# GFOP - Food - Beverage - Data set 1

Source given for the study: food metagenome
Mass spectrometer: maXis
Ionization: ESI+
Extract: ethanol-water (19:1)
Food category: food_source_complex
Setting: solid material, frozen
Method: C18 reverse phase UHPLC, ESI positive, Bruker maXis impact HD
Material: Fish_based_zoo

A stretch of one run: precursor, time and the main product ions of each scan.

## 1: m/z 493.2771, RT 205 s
1) 493.2800,100
2) 476.2581,5
3) 464.2561,9
4) 322.1454,6
5) 266.0912,14
6) 265.0855,42
7) 251.0704,20
8) 229.2008,15
9) 214.1881,7
10) 155.1187,14

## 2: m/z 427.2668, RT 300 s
1) 427.2661,100
2) 425.2766,12
3) 425.2495,14
4) 424.2817,8
5) 293.2078,9
6) 177.0925,8
7) 165.0892,9
8) 139.1107,8
9) 118.0860,8
10) 114.0662,15

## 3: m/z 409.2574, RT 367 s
1) 409.2561,100
2) 407.2737,4
3) 269.1429,6
4) 187.1440,4
5) 95.0825,5

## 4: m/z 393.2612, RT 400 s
1) 393.2613,100
2) 391.2185,6
3) 261.1135,7
4) 184.0747,9
5) 145.1025,5
6) 143.0867,5

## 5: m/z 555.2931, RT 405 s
1) 314.2767,6
2) 313.2735,27
3) 258.1098,4
4) 239.2354,12
5) 185.0777,5
6) 184.0734,100
7) 155.0107,89
8) 124.9989,4
9) 104.1077,19
10) 98.9842,10

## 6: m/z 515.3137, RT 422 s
1) 478.3312,5
2) 460.2523,15
3) 459.2483,100
4) 415.2222,3
5) 314.2787,3
6) 313.2736,22
7) 184.0731,3
8) 146.9818,18
9) 104.1074,27
10) 86.0965,4

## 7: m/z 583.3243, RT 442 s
1) 581.3747,5
2) 342.3090,11
3) 341.3029,42
4) 267.2673,12
5) 185.0768,9
6) 184.0731,49
7) 173.0202,5
8) 156.0134,6
9) 155.0109,100
10) 98.9853,7

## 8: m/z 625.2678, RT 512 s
1) 623.0319,25
2) 622.0287,100
3) 558.0170,4
4) 541.0096,2
5) 540.0053,12
6) 477.9896,5
7) 475.9944,3
8) 455.9868,2
9) 413.9779,2
10) 393.9691,3

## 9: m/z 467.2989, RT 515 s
1) 467.2980,100
2) 465.3499,10
3) 465.3051,9
4) 464.3020,8
5) 447.3501,6
6) 184.0730,19

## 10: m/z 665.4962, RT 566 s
1) 665.4978,100
2) 663.4753,13
3) 663.4343,10
4) 662.4698,6
5) 662.4416,5
6) 622.0292,8
7) 353.2369,9
8) 339.2912,5
9) 313.2732,25
10) 184.0723,7

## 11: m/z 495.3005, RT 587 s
1) 495.3000,100
2) 184.0696,4

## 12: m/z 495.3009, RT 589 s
1) 495.2948,100
2) 184.0714,52
